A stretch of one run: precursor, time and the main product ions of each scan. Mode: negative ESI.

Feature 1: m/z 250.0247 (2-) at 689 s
214.516   160
125.010   520
124.006   999
80.955   60
79.956   530

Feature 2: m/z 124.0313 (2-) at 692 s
79.956   999

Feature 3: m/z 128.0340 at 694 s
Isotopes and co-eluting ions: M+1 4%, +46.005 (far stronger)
128.034   999
100.568   63
96.257   58
80.119   53
55.870   57
54.291   54
52.863   50

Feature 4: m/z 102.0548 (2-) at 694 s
115.072   94
102.055   999
97.219   104
80.482   88
69.199   87
68.825   87
56.269   97

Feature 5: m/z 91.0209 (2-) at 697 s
93.000   429
91.021   86
75.961   44
74.990   999
59.966   131

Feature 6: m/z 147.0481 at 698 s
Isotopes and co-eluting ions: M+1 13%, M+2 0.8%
147.048   361
133.882   43
129.038   759
103.058   999
102.055   243

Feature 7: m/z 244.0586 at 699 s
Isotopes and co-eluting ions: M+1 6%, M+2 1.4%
152.011   101
122.984   190
96.968   999
95.961   283
78.958   856
60.992   592

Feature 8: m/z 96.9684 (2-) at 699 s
96.969   126
78.958   999

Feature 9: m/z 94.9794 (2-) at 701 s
94.979   272
76.969   999

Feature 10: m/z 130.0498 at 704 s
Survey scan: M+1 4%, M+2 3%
130.050   125
88.039   999
58.029   881
50.044   55

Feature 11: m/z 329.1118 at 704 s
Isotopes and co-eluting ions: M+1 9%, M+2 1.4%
213.062   170
146.045   999
128.034   94
102.055   125

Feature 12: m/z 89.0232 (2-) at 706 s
93.928   89
89.023   999
67.832   87
67.828   86
66.352   79
57.883   79
50.484   86

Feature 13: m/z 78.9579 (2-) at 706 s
96.277   9
95.595   9
91.451   9
88.388   12
78.958   999
58.379   11
54.526   9

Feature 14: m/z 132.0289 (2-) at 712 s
132.029   370
115.003   303
114.018   65
88.039   999
71.013   197

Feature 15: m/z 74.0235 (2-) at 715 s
88.388   18
77.357   14
74.024   999
71.723   16
68.858   14

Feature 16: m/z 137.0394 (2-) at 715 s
137.039   346
119.029   75
119.016   235
117.041   62
109.307   69
104.070   60
100.534   65
100.105   69
92.523   60
92.046   999
79.815   58
74.023   196
61.831   56
57.245   58
54.860   68
51.283   75

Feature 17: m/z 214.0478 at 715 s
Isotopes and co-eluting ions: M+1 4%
214.048   842
152.995   207
140.011   591
78.958   999

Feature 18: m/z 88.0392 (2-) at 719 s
101.143   51
100.750   53
100.564   73
88.039   999
56.044   46

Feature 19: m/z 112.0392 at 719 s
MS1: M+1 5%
96.951   281
83.093   289
68.050   999
50.986   269

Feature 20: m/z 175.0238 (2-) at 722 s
175.024   345
115.003   999
89.043   71
88.039   72
87.008   480
71.013   267
59.013   232

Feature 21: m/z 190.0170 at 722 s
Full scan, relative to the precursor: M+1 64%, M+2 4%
112.039   999
68.049   253

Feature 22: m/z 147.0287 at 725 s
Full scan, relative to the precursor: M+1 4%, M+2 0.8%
133.888   378
129.018   999
85.028   747
77.962   312
59.013   412
57.033   380

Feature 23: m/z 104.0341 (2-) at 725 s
104.034   250
74.024   999
72.008   568

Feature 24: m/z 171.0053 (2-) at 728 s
171.006   161
96.968   43
78.958   999

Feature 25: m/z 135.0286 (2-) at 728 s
135.029   378
117.018   80
111.679   66
92.024   67
89.023   118
85.137   65
76.971   68
75.326   76
75.008   999
72.992   93
65.120   76
59.013   88
56.587   66

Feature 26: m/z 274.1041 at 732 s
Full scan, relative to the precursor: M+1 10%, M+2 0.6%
274.104   287
256.094   324
238.083   308
214.042   93
214.015   115
212.103   60
194.093   109
145.061   798
128.034   999
127.050   142
109.039   42
84.044   55
78.958   84

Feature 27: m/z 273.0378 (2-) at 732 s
273.038   999
241.012   84
217.176   56
110.984   174
96.968   38
78.958   527

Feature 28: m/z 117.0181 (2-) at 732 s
117.018   143
112.682   52
73.028   999
58.622   53

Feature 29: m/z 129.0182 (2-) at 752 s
133.887   560
101.567   545
73.333   629
67.018   999
63.179   540
57.034   487
52.951   482

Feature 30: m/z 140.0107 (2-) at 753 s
78.958   999

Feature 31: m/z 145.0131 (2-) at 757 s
164.573   928
101.386   792
101.024   999
84.154   751
71.557   852
66.432   734

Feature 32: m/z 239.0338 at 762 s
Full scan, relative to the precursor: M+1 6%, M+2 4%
239.035   103
214.775   59
124.006   999
79.956   234

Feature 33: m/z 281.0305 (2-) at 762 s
213.862   160
140.011   999
78.958   821

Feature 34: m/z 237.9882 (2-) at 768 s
214.811   64
140.011   626
96.968   846
78.958   999

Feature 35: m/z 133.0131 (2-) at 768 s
152.954   56
152.373   62
133.013   272
115.003   999
89.023   71
78.294   77
72.992   172
71.013   500
56.967   54
53.919   54

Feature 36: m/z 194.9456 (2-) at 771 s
176.935   141
158.924   45
96.968   999
78.958   634

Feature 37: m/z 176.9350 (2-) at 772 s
176.935   245
158.924   216
78.958   999

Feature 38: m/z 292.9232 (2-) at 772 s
213.638   197
194.946   909
176.935   583
96.968   999
78.958   812

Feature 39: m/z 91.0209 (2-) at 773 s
93.000   534
91.021   94
75.961   61
74.990   999
59.966   155

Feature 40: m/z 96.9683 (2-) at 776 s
96.968   100
78.958   999

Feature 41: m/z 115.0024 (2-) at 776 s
71.557   301
71.049   325
71.013   999
68.794   266
66.168   231
58.939   277

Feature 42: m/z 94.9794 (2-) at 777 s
94.980   239
76.969   999

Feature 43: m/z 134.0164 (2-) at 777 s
144.978   77
140.487   71
134.017   307
116.006   999
100.564   75
72.016   416
71.012   128
62.142   69
56.694   62

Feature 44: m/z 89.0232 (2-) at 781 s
89.023   999
78.294   97
73.690   84
69.838   109
62.357   86
52.980   92

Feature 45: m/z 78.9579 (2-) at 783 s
78.958   999
62.963   8

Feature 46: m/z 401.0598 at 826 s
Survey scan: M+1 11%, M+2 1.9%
303.084   999
285.073   759
226.036   72
212.222   105
212.196   119
182.045   154
155.046   45
146.045   88
128.034   581
102.055   57
96.959   555
96.008   409
58.029   111

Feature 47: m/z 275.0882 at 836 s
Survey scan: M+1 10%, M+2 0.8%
275.088   361
257.077   146
239.067   142
229.842   42
213.987   92
213.962   225
195.076   67
146.045   916
128.034   999
102.055   209

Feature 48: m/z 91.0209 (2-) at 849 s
93.000   514
91.021   81
75.961   67
74.990   999
59.966   127

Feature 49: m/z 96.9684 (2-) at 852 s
96.968   105
78.958   999

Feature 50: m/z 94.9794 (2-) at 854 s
94.979   297
76.969   999

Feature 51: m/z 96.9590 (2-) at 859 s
96.959   460
79.956   63
78.958   999

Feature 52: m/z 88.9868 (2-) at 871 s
108.545   228
103.854   249
99.975   274
99.528   241
88.987   373
74.359   244
71.013   246
60.992   999
56.616   224

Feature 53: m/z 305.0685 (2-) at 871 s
363.205   79
338.048   188
305.071   154
279.341   72
272.089   948
254.078   453
213.429   781
210.087   282
197.056   95
187.000   89
179.045   311
175.018   90
160.007   127
146.045   85
143.045   999
128.034   874
113.798   78
100.561   75
99.055   72
86.023   81
74.024   322
58.029   93

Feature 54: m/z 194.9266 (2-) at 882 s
96.959   999

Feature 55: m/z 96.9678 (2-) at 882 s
79.956   899
78.958   999

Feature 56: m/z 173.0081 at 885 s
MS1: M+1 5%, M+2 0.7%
129.018   264
111.008   141
85.028   999

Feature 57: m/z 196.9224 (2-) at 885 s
216.095   79
98.963   174
98.955   899
96.959   999

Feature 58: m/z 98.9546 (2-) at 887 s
115.440   8
98.955   999
81.952   110
53.620   8

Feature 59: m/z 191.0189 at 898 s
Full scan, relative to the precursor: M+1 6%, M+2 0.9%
191.019   192
129.018   70
111.008   999
87.008   329
85.028   195
57.033   50

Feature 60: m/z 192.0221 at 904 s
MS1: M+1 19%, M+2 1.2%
192.022   228
174.012   44
130.022   70
112.011   999
111.008   234
88.011   195
87.008   174
86.032   105
85.028   86

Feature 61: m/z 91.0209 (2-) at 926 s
93.000   590
91.021   87
75.961   65
74.990   999
59.966   161

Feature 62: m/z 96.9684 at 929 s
96.968   78
79.956   46
78.958   999

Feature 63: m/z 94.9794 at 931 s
94.979   257
76.969   999

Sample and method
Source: Mus musculus
Acquired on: Thermo Q Exactive HF hybrid Orbitrap
Treatment: streptozotocin 50 mg/kg/day i.p. P1-P9
Extract: 80% methanol
Method: HILIC; SeQuant ZIC-pHILIC (150 x 2.1mm, 5um)
Time: postnatal day 10
Strain: C57BL/6J
Material: Retina
Health: hyperglycemia-associated retinopathy (phase I ROP model)
Study: Postnatal hyperglycemia alters amino acid profile in retinas
